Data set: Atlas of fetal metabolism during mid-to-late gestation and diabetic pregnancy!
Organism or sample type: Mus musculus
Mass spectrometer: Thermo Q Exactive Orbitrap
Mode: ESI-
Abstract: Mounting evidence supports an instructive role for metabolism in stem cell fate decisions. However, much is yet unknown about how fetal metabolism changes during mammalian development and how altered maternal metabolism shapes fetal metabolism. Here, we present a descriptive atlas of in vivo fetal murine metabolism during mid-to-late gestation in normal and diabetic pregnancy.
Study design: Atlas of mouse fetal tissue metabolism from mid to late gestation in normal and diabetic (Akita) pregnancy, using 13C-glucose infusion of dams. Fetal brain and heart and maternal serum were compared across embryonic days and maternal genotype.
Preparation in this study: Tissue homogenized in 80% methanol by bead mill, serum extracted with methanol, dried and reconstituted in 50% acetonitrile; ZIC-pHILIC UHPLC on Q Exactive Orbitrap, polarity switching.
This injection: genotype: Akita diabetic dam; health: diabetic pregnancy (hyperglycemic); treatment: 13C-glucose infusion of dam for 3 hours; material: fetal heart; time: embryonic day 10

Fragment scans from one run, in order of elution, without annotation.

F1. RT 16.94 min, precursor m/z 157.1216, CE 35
74.992 <52>
78.957 <158>
90.970 <999>
113.059 <45>
133.017 <22>
157.122 <531>

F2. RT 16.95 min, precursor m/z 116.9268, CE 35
59.012 <33>
60.992 <260>
71.048 <18>
72.968 <103>
73.028 <229>
85.061 <16>
99.007 <20>
99.924 <185>
116.927 <999>

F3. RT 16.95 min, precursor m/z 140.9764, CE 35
56.994 <51>
60.992 <47>
74.992 <999>
75.993 <92>
122.966 <41>
138.079 <24>

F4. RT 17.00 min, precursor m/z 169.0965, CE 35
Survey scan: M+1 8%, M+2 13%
53.960 <42>
71.012 <58>
71.093 <54>
81.991 <46>
94.991 <62>
98.101 <53>
125.095 <126>
142.122 <92>
153.091 <51>
169.096 <999>

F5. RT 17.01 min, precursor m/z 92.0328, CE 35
68.892 <72>
73.010 <162>
75.989 <86>
92.033 <999>

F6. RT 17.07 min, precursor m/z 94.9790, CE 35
58.970 <30>
76.968 <999>
94.979 <825>

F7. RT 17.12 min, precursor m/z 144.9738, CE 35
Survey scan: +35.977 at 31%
56.994 <999>
60.992 <70>
83.049 <131>
91.121 <33>
96.959 <38>
99.041 <54>
99.080 <51>
100.924 <43>
100.984 <130>
101.059 <107>

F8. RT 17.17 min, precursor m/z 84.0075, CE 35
51.443 <804>
52.916 <973>
56.763 <884>
58.335 <999>
75.398 <945>

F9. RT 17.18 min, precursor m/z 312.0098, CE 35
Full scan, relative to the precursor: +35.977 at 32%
79.956 <55>
166.053 <999>

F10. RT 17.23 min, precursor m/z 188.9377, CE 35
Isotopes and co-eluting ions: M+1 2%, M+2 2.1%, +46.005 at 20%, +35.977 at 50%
56.994 <579>
59.984 <123>
81.007 <23>
94.947 <19>
99.041 <37>
114.963 <96>
140.153 <23>
148.960 <63>
162.958 <32>
188.938 <999>

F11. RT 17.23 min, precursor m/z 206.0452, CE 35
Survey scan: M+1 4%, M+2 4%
56.994 <50>
74.992 <67>
79.956 <72>
140.963 <30>
162.959 <40>
166.053 <999>
188.938 <100>

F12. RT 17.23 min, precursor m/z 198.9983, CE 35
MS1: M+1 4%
58.992 <221>
68.994 <236>
78.957 <62>
128.995 <999>
146.986 <158>
154.958 <93>
176.941 <49>
180.955 <22>

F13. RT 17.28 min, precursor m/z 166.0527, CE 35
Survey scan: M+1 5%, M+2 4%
60.992 <24>
68.994 <87>
79.956 <361>
80.964 <32>
122.966 <67>
140.976 <45>
166.053 <999>

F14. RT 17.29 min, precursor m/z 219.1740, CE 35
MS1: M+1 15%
219.094 <10>
219.139 <12>
219.174 <999>
219.219 <10>
219.266 <10>

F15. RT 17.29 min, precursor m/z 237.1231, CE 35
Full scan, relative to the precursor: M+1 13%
59.012 <23>
78.958 <51>
116.905 <21>
166.053 <278>
193.133 <109>
218.923 <31>
237.123 <999>

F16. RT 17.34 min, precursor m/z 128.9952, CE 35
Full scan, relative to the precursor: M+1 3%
58.992 <818>
68.994 <816>
83.049 <66>
85.028 <180>
85.998 <34>
128.995 <999>

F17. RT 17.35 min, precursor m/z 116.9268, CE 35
59.012 <15>
59.995 <10>
60.991 <170>
72.968 <84>
73.028 <141>
90.969 <10>
91.009 <11>
99.007 <17>
99.924 <165>
116.927 <999>

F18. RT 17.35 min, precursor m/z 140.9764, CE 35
56.994 <140>
60.991 <57>
74.992 <999>
75.993 <119>
97.930 <25>
122.966 <51>

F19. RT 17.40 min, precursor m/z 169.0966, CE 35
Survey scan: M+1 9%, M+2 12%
66.881 <41>
71.012 <51>
125.095 <61>
142.122 <115>
158.991 <47>
169.097 <999>

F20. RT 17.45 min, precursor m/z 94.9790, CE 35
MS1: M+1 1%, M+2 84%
58.970 <23>
76.968 <999>
94.979 <761>

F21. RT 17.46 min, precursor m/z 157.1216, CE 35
78.957 <67>
90.947 <23>
90.970 <999>
113.059 <54>
157.122 <671>

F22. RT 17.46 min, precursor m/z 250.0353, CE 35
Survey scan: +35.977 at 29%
73.075 <23>
79.956 <25>
93.034 <30>
137.022 <34>
166.053 <999>
214.927 <32>
228.020 <21>

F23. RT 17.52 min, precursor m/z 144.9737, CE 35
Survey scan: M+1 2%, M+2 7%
56.994 <999>
60.992 <114>
83.049 <30>
99.041 <53>
100.984 <194>
101.059 <58>

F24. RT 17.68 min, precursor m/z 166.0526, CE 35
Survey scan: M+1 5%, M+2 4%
56.994 <91>
59.984 <26>
60.992 <303>
68.994 <107>
79.956 <277>
80.964 <22>
96.987 <23>
114.963 <20>
122.966 <999>
140.976 <501>
166.053 <733>

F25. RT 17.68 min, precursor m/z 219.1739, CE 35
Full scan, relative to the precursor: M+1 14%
219.094 <11>
219.174 <999>
219.217 <10>
219.267 <8>

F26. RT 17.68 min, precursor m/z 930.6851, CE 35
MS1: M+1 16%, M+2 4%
88.921 <272>
103.973 <228>
166.053 <642>
207.026 <285>
255.004 <257>
612.797 <999>
718.761 <961>

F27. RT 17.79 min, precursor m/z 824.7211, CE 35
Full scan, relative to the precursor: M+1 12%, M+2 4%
73.930 <220>
188.940 <507>
206.950 <250>
449.158 <273>
506.829 <528>
604.382 <239>
612.798 <999>

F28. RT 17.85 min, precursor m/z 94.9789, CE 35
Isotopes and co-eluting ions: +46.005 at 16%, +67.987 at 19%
76.968 <999>
94.979 <792>

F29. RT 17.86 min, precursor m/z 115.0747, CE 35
54.036 <38>
56.994 <112>
59.012 <58>
59.984 <167>
68.994 <121>
71.012 <999>
71.049 <161>
75.007 <49>
94.034 <44>
97.027 <50>
98.023 <56>
115.075 <559>

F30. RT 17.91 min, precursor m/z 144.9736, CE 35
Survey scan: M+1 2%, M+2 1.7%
56.994 <999>
60.992 <142>
99.041 <22>
100.984 <196>

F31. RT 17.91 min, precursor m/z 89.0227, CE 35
71.012 <31>
71.948 <23>
73.010 <42>
87.007 <29>
89.023 <999>

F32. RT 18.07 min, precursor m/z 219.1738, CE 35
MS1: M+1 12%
219.090 <13>
219.129 <10>
219.174 <999>
219.248 <7>
219.272 <6>

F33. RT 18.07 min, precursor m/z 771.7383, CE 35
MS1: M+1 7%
56.994 <133>
82.009 <85>
100.984 <147>
153.874 <102>
188.938 <999>
192.981 <99>
206.949 <355>
294.902 <307>
368.383 <100>
400.866 <581>
441.315 <108>
559.808 <151>
612.789 <491>
665.773 <235>

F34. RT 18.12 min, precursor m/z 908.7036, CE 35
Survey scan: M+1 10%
75.953 <37>
151.831 <39>
188.938 <160>
206.950 <77>
400.867 <130>
561.032 <48>
612.794 <442>
714.579 <48>
718.758 <999>
771.738 <74>
824.721 <369>

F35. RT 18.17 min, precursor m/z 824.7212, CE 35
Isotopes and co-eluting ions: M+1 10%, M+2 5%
68.090 <46>
188.937 <61>
206.949 <47>
294.901 <53>
400.865 <201>
408.906 <37>
506.828 <405>
612.793 <999>
718.756 <199>

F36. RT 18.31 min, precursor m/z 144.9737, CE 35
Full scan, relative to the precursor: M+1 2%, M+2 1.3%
56.994 <999>
60.992 <136>
100.984 <181>

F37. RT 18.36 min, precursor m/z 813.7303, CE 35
166.053 <311>
167.975 <310>
188.938 <999>
232.988 <347>
400.866 <687>
604.684 <323>
612.793 <634>
655.552 <340>
665.778 <649>
718.754 <459>

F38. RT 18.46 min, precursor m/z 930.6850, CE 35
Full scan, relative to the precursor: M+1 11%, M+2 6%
139.160 <25>
188.939 <78>
206.949 <34>
245.794 <32>
400.866 <143>
506.830 <124>
512.968 <30>
556.829 <34>
612.794 <654>
619.551 <36>
670.021 <32>
718.758 <999>
824.722 <416>

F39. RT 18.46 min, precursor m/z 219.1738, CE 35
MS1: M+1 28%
219.089 <14>
219.128 <8>
219.174 <999>
219.209 <12>
219.250 <8>

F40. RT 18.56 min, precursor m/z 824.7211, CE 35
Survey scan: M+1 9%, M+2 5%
67.968 <42>
125.955 <41>
126.007 <42>
130.942 <45>
241.908 <49>
400.868 <251>
506.829 <514>
598.105 <56>
612.794 <999>
718.763 <269>
752.880 <60>
